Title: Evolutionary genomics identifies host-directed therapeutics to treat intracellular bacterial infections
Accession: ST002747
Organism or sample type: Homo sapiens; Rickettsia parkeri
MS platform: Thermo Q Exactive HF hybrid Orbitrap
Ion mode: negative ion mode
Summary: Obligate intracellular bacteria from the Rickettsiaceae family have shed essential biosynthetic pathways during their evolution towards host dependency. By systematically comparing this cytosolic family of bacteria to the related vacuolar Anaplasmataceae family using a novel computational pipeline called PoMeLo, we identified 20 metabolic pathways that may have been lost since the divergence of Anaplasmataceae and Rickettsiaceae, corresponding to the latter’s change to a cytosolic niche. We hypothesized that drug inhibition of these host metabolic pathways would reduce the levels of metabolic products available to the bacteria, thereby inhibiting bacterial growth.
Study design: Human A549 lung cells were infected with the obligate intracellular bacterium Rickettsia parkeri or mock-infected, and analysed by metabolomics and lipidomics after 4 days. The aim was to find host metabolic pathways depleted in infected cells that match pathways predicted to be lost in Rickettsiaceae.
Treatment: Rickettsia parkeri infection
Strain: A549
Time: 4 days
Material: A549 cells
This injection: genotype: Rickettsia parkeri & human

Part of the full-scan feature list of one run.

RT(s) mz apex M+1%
576 190.971 2.3e5 -
576 138.985 1.6e5 -
576 663.049 1.4e5 -
576 231.868 1.2e5 -
576 96.988 4.7e5 -
576 497.102 1.3e5 -
577 247.057 1.1e6 10
577 345.034 2.8e5 -
577 364.082 2.5e5 -
577 229.046 1.5e5 -
577 96.987 5.9e5 -
577 352.968 1.8e5 -
578 664.118 8.1e5 28
578 254.991 2.6e5 -
578 244.141 2.1e5 -
578 435.119 1.9e5 -
578 440.984 9.7e4 -
578 754.360 5.4e5 99
578 266.088 1.6e5 -
578 356.016 1.5e5 -
578 515.021 1.2e5 -
578 606.873 9.6e4 -
579 518.068 1.6e5 -
579 96.986 3.5e5 -
579 91.019 1.8e5 -
580 64.756 5.1e5 -
580 64.757 4.1e5 -
580 288.987 3.8e5 -
580 779.083 2.7e5 32
580 427.005 2.2e5 -
580 78.957 2.1e5 -
580 715.007 1.3e5 -
580 170.991 1.1e5 -
580 187.942 1.1e6 -
580 232.931 9.0e5 19
580 617.029 7.7e5 17
580 327.010 3.7e5 -
580 358.947 3.4e5 -
580 451.050 2.6e5 -
580 233.930 2.4e5 -
580 191.067 2.2e5 -
580 442.089 2.0e5 -
580 186.934 1.4e5 -
580 541.034 1.3e5 -
580 639.011 1.2e5 -
580 205.035 9.9e4 -
580 99.926 9.8e4 -
580 89.250 9.7e4 -
580 91.020 2.6e5 -
580 437.061 2.3e5 -
580 378.981 2.1e5 -
580 552.953 1.8e5 -
580 174.988 1.4e5 -
580 766.109 1.3e5 -
580 264.952 1.2e5 -
580 188.942 1.1e5 -
580 540.066 1.0e5 -
580 456.924 1.0e5 -
581 382.550 7.3e5 31
581 470.058 1.3e5 -
581 508.895 1.1e5 -
581 216.135 4.3e5 11
581 90.988 2.7e5 -
581 289.033 1.9e5 -
581 476.958 1.8e5 -
581 318.094 1.3e5 -
581 574.935 1.1e5 -
582 348.001 3.1e5 11
582 274.152 1.1e5 -
583 216.928 2.3e5 -
583 314.905 1.7e5 -
583 394.059 1.6e5 -
583 412.882 1.4e5 -
583 191.028 1.3e5 -
583 346.843 9.7e4 -
583 355.088 3.4e5 12
583 308.005 1.8e5 -
583 246.073 1.8e5 -
583 405.982 1.5e5 -
583 390.900 1.5e5 -
583 294.871 1.2e5 -
583 378.013 1.1e5 -
584 173.009 9.7e4 -
584 730.182 1.2e5 -
585 133.014 8.6e5 -
585 632.205 5.4e5 25
585 246.146 2.5e5 15
585 209.030 1.6e5 -
585 230.126 1.8e5 -
585 90.988 2.4e5 -
585 430.205 1.2e5 -
586 540.054 1.1e6 18
586 711.091 3.5e5 61
586 662.604 3.4e5 -
586 73.568 2.4e5 -
586 858.056 2.4e5 24
586 398.130 2.4e5 15
586 218.067 1.9e5 -
586 73.569 1.6e5 -
586 391.147 1.5e5 -
586 730.090 1.2e5 33
586 708.108 1.1e5 -
586 165.526 9.6e4 -
587 134.047 5.6e5 -
587 195.051 1.9e5 -
587 190.972 2.9e5 -
587 302.147 2.2e5 14
587 283.105 1.6e5 -
587 191.010 1.3e5 -
588 202.120 9.6e5 8
588 241.094 1.5e5 -
588 300.097 1.1e5 -
588 275.125 2.1e5 -
588 380.940 1.9e5 -
588 184.941 1.1e5 -
589 445.015 7.8e5 -
589 292.923 5.2e5 -
589 87.009 3.9e5 -
589 454.977 3.3e5 -
589 261.027 1.3e5 -
589 96.973 1.2e5 -
589 327.010 9.9e4 -
589 132.868 8.7e5 -
589 126.905 8.4e5 -
589 111.009 6.6e5 7
589 134.865 6.0e5 -
589 377.013 4.0e5 -
589 372.118 3.0e5 -
589 136.863 2.3e5 -
589 308.099 1.9e5 -
589 273.157 1.1e5 -
589 378.981 1.1e5 -
589 233.936 1.1e5 -
589 228.028 1.0e5 -
589 186.934 9.8e4 -
590 216.928 2.0e5 -
590 314.905 1.4e5 -
590 279.908 1.3e5 -
590 260.136 1.2e5 -
590 116.928 1.1e5 -
590 713.846 1.0e5 62
591 519.052 5.6e5 13
591 431.036 2.4e5 -
591 388.945 1.2e5 -
591 290.968 6.1e5 7
591 90.987 2.4e5 -
591 191.030 1.4e5 -
591 533.106 1.3e5 -
591 184.938 1.1e5 -
591 193.024 2.7e5 -
592 319.037 3.8e5 -
592 190.969 2.3e5 -
592 656.042 1.5e5 -
592 354.061 4.9e5 -
592 114.933 1.3e5 -
593 232.130 4.8e5 10
593 298.930 3.1e5 -
593 560.080 1.7e5 -
593 752.247 1.2e5 31
593 259.141 1.1e5 -
593 530.173 1.1e5 -
593 269.089 2.1e5 -
593 288.131 1.8e5 -
593 621.038 2.7e5 -
594 613.140 5.4e5 20
594 704.052 5.0e5 17
594 792.068 2.4e5 30
594 445.053 1.1e5 -
594 260.125 3.6e5 12
594 633.034 2.3e5 51
595 67.344 1.0e6 -
595 151.519 6.0e5 -
595 605.802 5.0e5 80
595 151.523 4.6e5 -
595 628.057 4.1e5 21
595 67.454 3.0e5 -
595 706.001 1.7e5 20
595 151.769 1.3e5 -
595 682.023 1.1e5 32
595 606.804 9.9e4 -
595 151.773 9.6e4 -
595 606.331 2.0e5 -
595 239.016 1.5e5 -
595 289.115 1.2e5 -
596 126.905 8.8e5 -
596 248.077 8.2e5 8
596 202.072 1.7e5 -
596 726.034 1.6e5 22
596 378.481 1.1e5 -
597 282.962 9.0e5 -
597 377.013 4.0e5 16
597 292.923 2.3e5 -
597 190.972 2.0e5 -
597 237.897 1.5e5 -
597 216.928 1.3e5 -
597 279.908 1.3e5 -
597 380.939 1.2e5 -
597 338.066 1.0e6 12
597 523.999 1.7e5 -
598 191.069 1.8e5 -
598 191.011 1.0e5 -
599 134.865 4.5e5 -
599 264.942 2.6e5 -
599 97.959 3.1e5 -
599 319.162 1.9e5 21
599 164.947 1.0e5 -
599 216.909 5.1e5 -
599 195.927 3.6e5 -
599 176.917 2.4e5 -
599 196.885 2.3e5 -
599 449.153 1.8e5 -
600 132.868 6.2e5 -
600 288.987 6.0e5 -
600 284.957 2.1e5 -
600 216.919 1.8e5 -
600 237.888 4.6e5 -
600 136.863 1.9e5 -
601 89.024 1.2e6 -
601 111.009 4.9e5 8
601 191.067 2.2e5 -
601 292.924 1.5e5 -
601 191.009 1.0e5 -
601 78.959 9.2e5 -
601 91.020 2.8e5 -
601 523.999 1.8e5 -
601 96.951 1.3e5 -
601 370.979 7.8e5 -
601 296.038 2.6e5 -
601 372.984 1.1e5 -
602 685.006 1.4e5 -
602 663.023 3.1e5 20
602 190.972 2.0e5 -
602 403.998 1.2e5 -
603 89.024 1.1e6 -
603 62.784 8.4e5 -
603 621.038 5.2e5 26
603 62.785 4.5e5 -
603 587.030 3.9e5 15
603 141.262 3.1e5 -
603 564.798 2.3e5 -
603 141.266 2.2e5 -
603 592.008 1.9e5 31
603 664.973 1.5e5 -
603 62.895 1.2e5 -
603 751.041 1.2e5 -
604 402.995 1.1e6 -
604 356.989 1.3e5 -
604 126.905 9.5e5 -
604 273.002 5.1e5 8
604 87.009 3.8e5 -
604 190.969 1.8e5 -
604 421.123 1.1e5 -
604 445.015 1.1e5 -
605 78.959 8.9e5 -
605 275.017 3.0e5 11
605 633.023 1.5e5 29
605 536.069 1.5e5 -
605 357.000 1.4e5 -
606 588.075 8.0e5 19
606 158.941 1.1e5 -
606 126.905 8.8e5 -
606 61.988 6.0e5 -
606 90.987 2.5e5 -
606 523.058 2.2e5 15
606 387.117 1.4e5 -
607 353.004 4.3e5 8
607 262.921 1.1e5 18
608 272.959 2.8e5 -
608 640.141 2.1e5 27
608 304.909 1.3e5 17
608 210.950 4.2e5 14
608 130.984 4.2e5 11
608 652.047 3.9e5 21
608 164.944 1.4e5 17
608 226.966 1.1e5 14
609 380.015 1.1e5 23
610 126.905 8.7e5 -
610 633.113 6.0e5 34
610 67.906 3.9e5 -
610 306.076 3.1e5 12
610 67.907 2.4e5 -
610 241.059 2.3e5 -
610 665.065 1.7e5 36
610 622.130 1.5e5 86
610 152.786 1.4e5 -
610 611.422 1.2e5 -
610 152.790 1.1e5 -
610 709.122 3.9e5 23
610 353.060 2.7e5 11
610 158.940 1.3e5 12
610 177.034 1.2e5 -
610 731.092 1.1e5 46
610 610.857 1.0e5 -
611 554.124 1.0e5 28
612 78.959 5.9e5 -
612 840.046 1.2e5 24
613 485.199 1.3e5 -
613 78.959 6.5e5 -
613 474.059 1.5e5 -
614 282.963 2.5e5 -
614 786.209 1.0e5 -
614 320.062 1.0e5 -
615 78.959 6.6e5 -
615 406.964 5.1e5 25
615 360.971 3.4e5 -
615 604.070 3.1e5 25
615 308.978 2.6e5 9
615 402.011 2.5e5 -
615 370.979 2.3e5 -
615 436.966 2.1e5 -
615 423.030 1.6e5 -
615 111.009 4.5e5 -
615 84.748 2.8e5 -
615 678.986 2.4e5 -
615 84.749 2.3e5 -
615 524.982 1.7e5 -
615 700.956 1.1e5 -
615 438.914 9.8e4 -
615 469.993 2.9e5 41
615 535.085 1.7e5 48
615 561.540 1.4e5 46
615 369.590 1.3e5 43
615 300.993 1.2e5 -
616 64.337 9.4e5 -
616 64.338 5.7e5 -
616 144.757 3.6e5 -
616 578.768 2.9e5 17
616 144.761 2.7e5 -
616 64.449 1.5e5 -
616 632.947 1.5e5 -
616 605.987 9.7e4 -
616 299.994 6.8e5 28
616 590.012 2.5e5 60
616 348.983 1.8e5 31
616 315.969 1.4e5 -
617 126.905 9.0e5 -
617 600.995 3.8e5 39
617 529.108 1.5e5 56
617 442.017 4.3e5 -
618 114.989 4.1e5 14
618 126.905 9.1e5 -
619 368.999 5.1e5 9
619 264.952 1.2e5 -
620 90.988 1.9e5 -
620 61.988 5.0e5 -
620 638.031 2.9e5 -
621 90.987 1.9e5 -
622 547.957 3.2e5 -
622 529.108 2.3e5 46
623 61.988 5.1e5 -
624 126.905 9.2e5 -
625 89.024 1.2e6 -
625 61.988 5.6e5 -
625 524.929 1.1e5 -
625 111.009 1.0e5 -
627 61.988 5.2e5 -
628 505.989 1.6e5 -
628 126.905 8.7e5 -
629 126.905 8.4e5 -
631 91.020 2.2e5 -
631 604.906 4.3e5 -
631 61.988 5.4e5 -
632 61.988 5.1e5 -
633 90.987 1.6e5 -
634 61.988 4.5e5 -
634 78.959 4.4e5 -
634 581.879 2.1e5 -
634 301.949 1.2e5 -
634 558.900 2.1e5 -
634 535.873 1.4e5 -
635 126.905 8.7e5 -
636 290.436 3.2e5 -
636 78.959 4.0e5 -
637 146.939 9.4e5 -
637 126.905 8.9e5 -
637 576.911 2.2e5 -
637 91.019 2.1e5 -
637 91.006 1.9e5 -
637 78.959 4.0e5 -
637 90.988 2.1e5 -
637 226.928 1.4e5 -
638 126.905 9.0e5 -
638 90.987 2.1e5 -
639 89.024 1.1e6 -
640 87.009 3.2e5 -
641 61.988 5.7e5 -
641 126.905 9.2e5 -
641 146.939 9.6e5 -
642 61.988 5.2e5 -
642 78.959 4.0e5 -
643 146.939 9.6e5 -
643 90.988 2.1e5 -
643 96.952 9.6e4 -
644 78.959 4.0e5 -
644 126.905 8.8e5 -
644 146.939 9.9e5 -
644 102.949 2.0e5 -
645 575.630 2.2e5 45
646 597.151 2.5e5 45
647 126.905 9.1e5 -
